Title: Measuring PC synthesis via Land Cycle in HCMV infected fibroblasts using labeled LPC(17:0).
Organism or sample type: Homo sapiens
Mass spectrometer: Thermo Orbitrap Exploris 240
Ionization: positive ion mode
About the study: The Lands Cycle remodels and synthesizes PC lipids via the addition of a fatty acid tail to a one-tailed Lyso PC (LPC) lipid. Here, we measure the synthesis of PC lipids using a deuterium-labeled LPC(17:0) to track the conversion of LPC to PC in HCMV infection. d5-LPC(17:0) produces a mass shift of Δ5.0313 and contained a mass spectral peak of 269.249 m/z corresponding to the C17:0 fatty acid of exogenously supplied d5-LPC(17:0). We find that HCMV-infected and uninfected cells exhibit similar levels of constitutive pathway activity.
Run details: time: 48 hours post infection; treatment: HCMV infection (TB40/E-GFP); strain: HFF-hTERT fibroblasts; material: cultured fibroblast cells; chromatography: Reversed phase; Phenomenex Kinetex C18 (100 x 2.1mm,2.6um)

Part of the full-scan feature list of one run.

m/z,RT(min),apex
256.8208,1.46,1.5e5
490.6523,1.47,2.6e5
430.6966,1.47,2.2e5
372.7380,1.47,2.0e5
764.6188,1.47,1.6e5
492.6494,1.47,1.6e5
610.5639,1.47,1.4e5
836.4071,1.47,1.4e5
757.6662,1.47,1.2e5
759.6626,1.47,1.2e5
370.7410,1.47,9.5e4
779.4841,1.48,3.8e5
774.5286,1.48,3.3e5
606.5695,1.48,3.1e5
664.5283,1.48,2.7e5
769.5735,1.48,2.5e5
781.4807,1.48,2.0e5
776.5255,1.48,1.5e5
434.6907,1.48,1.3e5
1012.2797,1.48,1.3e5
694.5061,1.48,1.1e5
755.6687,1.48,1.1e5
904.3507,1.48,1.0e5
752.7104,1.48,8.8e4
780.4456,1.49,6.3e5
777.4871,1.49,4.6e5
1018.2707,1.49,2.3e5
765.5791,1.49,2.3e5
608.5666,1.49,2.3e5
1295.1976,1.49,2.1e5
724.4838,1.49,2.0e5
773.4932,1.49,1.9e5
662.5317,1.49,1.5e5
768.5376,1.49,1.4e5
1302.1483,1.49,1.4e5
811.4221,1.49,1.4e5
1292.2394,1.49,1.1e5
813.4185,1.49,1.0e5
552.6048,1.49,1.0e5
1287.2829,1.49,9.9e4
950.8813,1.49,9.5e4
1063.3219,1.49,9.3e4
783.4778,1.49,9.0e4
948.4036,1.49,8.4e4
1275.3725,1.49,8.3e4
1304.1430,1.49,8.1e4
1310.0604,1.50,3.9e5
956.3182,1.50,3.9e5
775.4902,1.50,3.5e5
786.4363,1.50,3.3e5
770.5347,1.50,2.8e5
1312.0572,1.50,2.7e5
840.4010,1.50,2.7e5
488.6552,1.50,2.5e5
767.5763,1.50,2.5e5
546.6138,1.50,2.2e5
548.6108,1.50,2.2e5
1300.1520,1.50,2.2e5
1296.1549,1.50,2.1e5
1014.2767,1.50,2.0e5
604.5726,1.50,2.0e5
374.7351,1.50,1.8e5
550.6079,1.50,1.8e5
1283.2870,1.50,1.7e5
762.6223,1.50,1.7e5
962.3085,1.50,1.6e5
766.6153,1.50,1.5e5
788.4334,1.50,1.4e5
953.3597,1.50,1.3e5
1284.2491,1.50,1.0e5
1273.3773,1.50,1.0e5
954.8390,1.50,9.8e4
1078.2271,1.50,8.4e4
750.7132,1.50,8.3e4
1279.2934,1.50,8.1e4
782.4426,1.51,7.6e5
784.4396,1.51,6.1e5
778.4484,1.51,3.3e5
1298.1524,1.51,2.3e5
432.6936,1.51,2.3e5
1305.1064,1.51,2.0e5
1290.2412,1.51,1.7e5
1307.1056,1.51,1.7e5
1285.2858,1.51,1.4e5
1294.1583,1.51,1.4e5
1299.1121,1.51,1.4e5
771.5703,1.51,1.4e5
810.4233,1.51,1.2e5
1297.1953,1.51,1.1e5
723.4855,1.51,1.1e5
779.9647,1.51,1.1e5
1309.1018,1.51,1.0e5
894.3661,1.51,1.0e5
754.4616,1.51,1.0e5
951.3630,1.51,9.5e4
752.4645,1.51,9.3e4
1423.9815,1.51,9.1e4
776.4518,1.51,9.0e4
870.3786,1.51,8.7e4
1306.0660,1.52,3.2e5
666.5252,1.52,2.3e5
1293.1980,1.52,2.0e5
844.3948,1.52,1.5e5
1074.2324,1.52,1.2e5
1278.3320,1.52,1.1e5
869.3813,1.52,8.8e4
760.6253,1.53,1.9e5
1301.1091,1.53,1.8e5
1286.2443,1.53,1.5e5
1314.0533,1.53,1.5e5
753.4632,1.53,1.3e5
1276.3352,1.53,9.4e4
1302.0735,1.53,8.6e4
900.3566,1.54,2.6e5
1303.1076,1.54,2.4e5
842.3979,1.54,2.3e5
838.4044,1.54,2.0e5
1016.2736,1.54,2.0e5
1304.0697,1.54,1.8e5
1366.0219,1.54,1.5e5
520.3326,1.54,1.2e5
1281.2899,1.54,1.2e5
1134.1877,1.54,1.2e5
1136.1844,1.54,9.9e4
1289.2047,1.54,8.9e4
258.8178,1.54,8.3e4
809.4252,1.54,8.3e4
1308.0635,1.55,4.2e5
772.5316,1.55,3.7e5
960.3118,1.55,2.6e5
902.3533,1.55,2.1e5
722.4869,1.55,1.9e5
1288.2427,1.55,1.8e5
812.4201,1.55,1.2e5
254.8237,1.55,1.2e5
355.0627,1.56,1.3e5
1132.1909,1.56,1.2e5
955.8375,1.56,1.1e5
388.2542,1.56,1.0e5
344.2279,1.56,8.9e4
898.3597,1.57,2.7e5
954.3213,1.57,2.1e5
1425.9784,1.57,1.1e5
1370.0178,1.57,1.0e5
785.4377,1.57,1.0e5
1364.0253,1.57,9.5e4
947.4058,1.57,8.2e4
896.3628,1.58,2.2e5
1020.2680,1.58,1.2e5
763.5822,1.58,1.1e5
1076.2301,1.58,9.9e4
432.2802,1.58,9.8e4
1072.2354,1.58,8.5e4
217.1044,1.59,3.2e5
1291.1997,1.59,1.6e5
668.5220,1.59,1.3e5
428.6996,1.59,1.1e5
949.8838,1.59,8.5e4
783.4413,1.60,1.5e5
1368.0193,1.60,1.5e5
345.0099,1.61,9.3e4
564.3589,1.61,8.5e4
276.9861,1.62,2.6e5
271.1515,1.62,1.9e5
476.3065,1.62,1.2e5
277.0682,1.62,1.1e5
245.1359,1.62,1.1e5
215.1253,1.63,5.3e5
447.1285,1.63,2.5e5
403.1025,1.63,2.5e5
420.1289,1.63,2.3e5
309.1264,1.63,2.1e5
248.9549,1.63,1.7e5
359.0257,1.63,1.6e5
447.0663,1.63,1.5e5
322.9373,1.63,1.2e5
335.1060,1.63,1.1e5
226.9516,1.63,9.1e4
425.0843,1.65,4.6e5
464.1551,1.65,2.1e5
257.0996,1.65,1.6e5
343.2092,1.65,1.1e5
441.2099,1.65,9.1e4
367.1322,1.66,2.7e5
513.1365,1.67,2.7e5
267.0327,1.68,2.3e5
329.1934,1.68,1.2e5
210.1100,1.68,9.5e4
321.0945,1.68,9.2e4
241.0683,1.68,8.7e4
239.0890,1.69,2.2e5
253.0170,1.69,1.5e5
274.1706,1.69,1.4e5
790.4744,1.69,8.7e4
229.1047,1.69,8.6e4
259.1516,1.70,1.1e5
701.2273,1.71,8.8e4
291.0018,1.72,3.3e5
431.0948,1.72,3.3e5
407.2640,1.72,1.5e5
